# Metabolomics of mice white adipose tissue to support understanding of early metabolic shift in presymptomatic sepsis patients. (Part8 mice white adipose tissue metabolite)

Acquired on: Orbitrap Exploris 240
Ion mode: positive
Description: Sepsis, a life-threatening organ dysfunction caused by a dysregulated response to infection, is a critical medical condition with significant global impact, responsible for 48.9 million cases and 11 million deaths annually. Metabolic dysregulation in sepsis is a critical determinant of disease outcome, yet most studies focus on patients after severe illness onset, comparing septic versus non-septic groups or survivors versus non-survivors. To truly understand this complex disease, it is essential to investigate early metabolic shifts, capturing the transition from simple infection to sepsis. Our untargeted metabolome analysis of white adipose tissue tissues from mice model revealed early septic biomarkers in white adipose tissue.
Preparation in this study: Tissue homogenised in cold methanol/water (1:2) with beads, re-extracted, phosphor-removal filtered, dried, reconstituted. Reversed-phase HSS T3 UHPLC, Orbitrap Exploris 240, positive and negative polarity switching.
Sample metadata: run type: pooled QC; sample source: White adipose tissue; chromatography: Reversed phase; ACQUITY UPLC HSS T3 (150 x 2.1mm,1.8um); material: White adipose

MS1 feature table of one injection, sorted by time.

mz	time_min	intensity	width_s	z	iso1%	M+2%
222.029	1.15	4.6e5	4	-	-	-
335.022	1.15	3.2e5	3	-	-	-
185.071	1.15	3.2e5	3	-	-	-
422.928	1.15	2.8e5	3	-	-	-
273.969	1.15	2.7e5	3	-	-	-
125.000	1.15	2.7e5	3	-	-	-
218.150	1.15	2.4e5	4	-	-	-
275.172	1.15	2.3e5	3	-	-	-
334.014	1.15	2.2e5	3	-	-	-
304.956	1.15	1.1e5	3	-	-	-
283.998	1.15	1.1e5	3	-	-	-
429.970	1.15	1.1e5	3	-	-	-
215.093	1.15	8.0e4	9	-	-	-
175.144	1.16	8.5e5	3	-	-	-
216.063	1.16	7.7e5	3	1	6	-
290.100	1.16	2.9e5	3	-	-	-
198.053	1.16	2.1e5	3	-	-	-
92.016	1.16	2.1e5	3	-	-	-
284.053	1.16	8.4e4	3	-	-	-
243.109	1.16	8.1e4	4	-	-	-
189.980	1.17	1.2e5	3	-	-	-
101.071	1.18	4.7e5	3	-	-	-
169.058	1.18	3.6e5	3	-	-	-
148.097	1.18	9.7e4	9	-	-	-
90.055	1.19	9.0e5	3	1	12	-
74.060	1.19	7.8e5	4	-	-	-
247.001	1.19	1.9e5	4	-	-	-
290.087	1.19	1.9e5	3	-	-	-
152.032	1.19	9.0e4	4	-	-	-
73.969	1.20	3.7e5	19	-	-	-
348.006	1.20	3.0e5	3	-	-	-
132.066	1.20	1.3e5	5	-	-	-
115.963	1.20	1.1e5	15	-	-	-
158.092	1.20	9.0e4	3	-	-	-
308.900	1.20	8.5e4	12	-	-	-
252.144	1.20	8.2e4	9	-	-	-
102.055	1.21	6.6e5	5	-	-	-
125.001	1.21	6.5e5	3	-	-	-
358.035	1.21	6.1e5	3	-	-	-
357.027	1.21	2.7e5	3	-	-	-
247.058	1.21	1.7e5	3	-	-	-
76.076	1.21	1.5e5	4	-	-	-
71.073	1.21	1.5e5	3	-	-	-
87.968	1.21	7.7e4	8	-	-	-
166.064	1.21	7.7e4	3	-	-	-
153.092	1.22	8.8e5	3	-	-	-
170.092	1.22	8.1e5	3	-	-	-
198.097	1.22	5.2e5	3	-	-	-
140.143	1.22	3.5e5	3	-	-	-
135.081	1.22	2.6e5	3	-	-	-
247.986	1.22	2.5e5	3	-	-	-
280.995	1.22	1.1e5	5	-	-	-
104.071	1.23	6.1e5	4	-	-	-
301.152	1.23	3.9e5	3	-	-	-
180.087	1.23	2.4e5	5	-	-	-
106.086	1.23	2.2e5	4	-	-	-
86.060	1.23	1.5e5	5	-	-	-
203.053	1.25	7.2e5	6	-	-	-
160.097	1.25	3.5e5	3	-	-	-
132.102	1.25	1.5e5	10	-	-	-
148.114	1.26	2.5e5	3	-	-	-
227.114	1.26	1.4e5	3	-	-	-
163.940	1.27	1.6e5	12	-	-	-
122.027	1.27	1.4e5	4	-	-	-
90.091	1.27	8.4e4	5	-	-	-
72.937	1.27	7.4e4	16	-	-	-
333.300	1.27	7.2e4	8	-	-	-
105.104	1.28	7.6e5	4	-	-	-
121.954	1.28	8.3e4	7	-	-	-
140.068	1.29	1.4e5	5	-	-	-
156.042	1.29	1.1e5	4	-	-	-
90.971	1.29	9.1e4	16	-	-	-
241.129	1.31	6.8e5	3	-	-	-
159.076	1.31	2.3e5	4	-	-	-
176.103	1.31	2.2e5	4	-	-	-
264.873	1.31	1.2e5	6	-	-	-
168.087	1.32	4.1e5	3	-	-	-
118.061	1.32	2.2e5	3	-	-	-
146.081	1.32	1.6e5	5	-	-	-
164.128	1.32	1.3e5	3	-	-	-
168.066	1.33	4.3e5	3	-	-	-
260.053	1.33	3.7e5	3	-	-	-
222.097	1.33	3.4e5	3	-	-	-
218.113	1.33	2.5e5	3	-	-	-
144.065	1.33	2.2e5	3	-	-	-
126.055	1.33	2.1e5	3	-	-	-
150.076	1.33	1.8e5	3	-	-	-
133.050	1.33	1.3e5	3	-	-	-
263.889	1.33	1.1e5	5	-	-	-
138.055	1.34	5.0e5	3	-	-	-
286.962	1.34	8.9e4	3	-	-	-
220.081	1.34	7.9e4	5	-	-	-
203.223	1.34	7.6e4	4	-	-	-
89.964	1.36	5.2e5	7	-	-	-
86.060	1.36	2.5e5	5	-	-	-
222.112	1.36	8.9e4	3	-	-	-
104.071	1.37	6.9e5	3	-	-	-
87.044	1.37	4.1e5	2	-	-	-
144.102	1.37	1.7e5	3	-	-	-
191.972	1.37	1.6e5	5	-	-	-
192.980	1.38	7.3e5	4	-	-	-
193.151	1.38	4.1e5	3	-	-	-
239.022	1.38	3.7e5	3	-	-	-
111.148	1.39	8.8e5	3	-	-	-
68.130	1.39	2.1e5	3	-	-	-
68.129	1.39	2.0e5	3	-	-	-
114.055	1.39	1.7e5	5	-	-	-
66.116	1.39	1.6e5	5	-	-	-
66.115	1.39	1.4e5	4	-	-	-
292.904	1.39	1.4e5	5	-	-	-
148.977	1.39	1.4e5	5	-	-	-
75.969	1.39	8.6e4	17	-	-	-
102.091	1.40	8.2e5	3	-	-	-
203.086	1.40	6.4e5	5	-	-	-
85.028	1.40	6.4e5	4	-	-	-
163.109	1.40	5.2e5	3	-	-	-
140.070	1.40	1.4e5	5	-	-	-
118.960	1.40	1.0e5	5	-	-	-
230.183	1.40	9.3e4	8	-	-	-
233.174	1.40	7.8e4	9	-	-	-
188.176	1.41	4.0e5	2	-	-	-
247.042	1.42	6.9e5	3	-	-	-
114.091	1.43	3.3e5	36	-	-	-
224.076	1.43	2.6e5	3	-	-	-
242.087	1.43	2.3e5	3	-	-	-
189.039	1.43	2.0e5	3	-	-	-
257.247	1.43	1.7e5	301	-	-	-
235.092	1.43	1.2e5	2	-	-	-
115.039	1.43	9.6e4	3	-	-	-
138.054	1.44	1.7e5	3	-	-	-
360.150	1.46	2.4e5	5	-	-	-
278.128	1.46	8.0e4	3	-	-	-
114.066	1.46	7.3e4	3	-	-	-
144.065	1.47	3.8e5	4	1	8	-
162.076	1.47	3.0e5	3	-	-	-
260.053	1.47	2.5e5	3	-	-	-
126.055	1.47	2.3e5	4	-	-	-
215.995	1.47	2.1e5	2	-	-	-
117.068	1.47	1.2e5	2	-	-	-
252.144	1.47	1.2e5	3	-	-	-
161.092	1.47	1.1e5	3	-	-	-
98.060	1.47	8.0e4	5	-	-	-
168.066	1.48	4.4e5	4	1	11	-
73.969	1.48	3.4e5	9	-	-	-
132.102	1.48	1.1e5	5	-	-	-
120.066	1.49	2.6e5	3	-	-	-
191.103	1.50	2.9e5	2	-	-	-
173.042	1.50	2.9e5	3	-	-	-
189.135	1.50	2.4e5	3	-	-	-
115.087	1.50	1.1e5	3	-	-	-
150.076	1.50	8.4e4	2	-	-	-
176.128	1.51	8.0e5	3	-	-	-
69.045	1.52	5.0e5	57	-	-	-
224.113	1.52	3.9e5	3	-	-	-
111.055	1.52	3.1e5	2	-	-	-
187.058	1.53	9.9e4	12	-	-	-
192.123	1.53	9.1e4	3	-	-	-
384.150	1.53	7.8e4	5	-	-	-
332.147	1.55	7.5e5	2	-	-	-
162.956	1.55	7.4e5	3	-	-	-
189.135	1.55	6.3e5	2	-	-	-
147.076	1.55	3.9e5	3	-	-	-
134.027	1.55	3.6e5	2	-	-	-
232.001	1.55	3.1e5	3	-	-	-
345.078	1.55	3.0e5	2	-	-	-
163.940	1.55	2.4e5	7	-	-	-
134.961	1.55	2.4e5	23	-	-	-
177.956	1.55	1.9e5	42	-	-	-
118.943	1.55	1.6e5	32	-	-	-
90.971	1.55	1.5e5	190	-	-	-
102.055	1.55	1.3e5	4	-	-	-
249.156	1.55	1.3e5	3	-	-	-
88.022	1.55	1.3e5	4	-	-	-
72.961	1.55	1.2e5	7	-	-	-
146.937	1.55	1.1e5	5	-	-	-
252.897	1.55	1.0e5	23	-	-	-
220.118	1.55	9.7e4	3	-	-	-
136.048	1.55	9.6e4	4	-	-	-
154.059	1.55	9.3e4	4	-	-	-
100.076	1.56	2.7e5	3	-	-	-
143.082	1.56	2.7e5	3	-	-	-
246.181	1.56	2.3e5	3	-	-	-
252.144	1.56	2.3e5	3	-	-	-
87.044	1.56	2.1e5	3	-	-	-
172.992	1.56	1.9e5	24	-	-	-
119.959	1.56	1.9e5	16	-	-	-
201.087	1.56	1.7e5	4	-	-	-
188.128	1.56	1.1e5	3	-	-	-
148.060	1.56	1.0e5	3	-	-	-
276.119	1.56	7.5e4	2	-	-	-
215.016	1.58	4.3e5	3	1	10	-
260.197	1.58	1.5e5	3	-	-	-
230.990	1.58	1.1e5	3	-	-	-
247.042	1.59	1.4e5	9	-	-	-
169.097	1.59	8.0e4	5	-	-	-
73.969	1.61	2.8e5	22	-	-	-
292.018	1.61	2.5e5	4	1	10	44
521.106	1.61	1.7e5	3	-	-	-
132.102	1.61	1.4e5	4	-	-	-
523.104	1.61	9.7e4	3	-	-	-
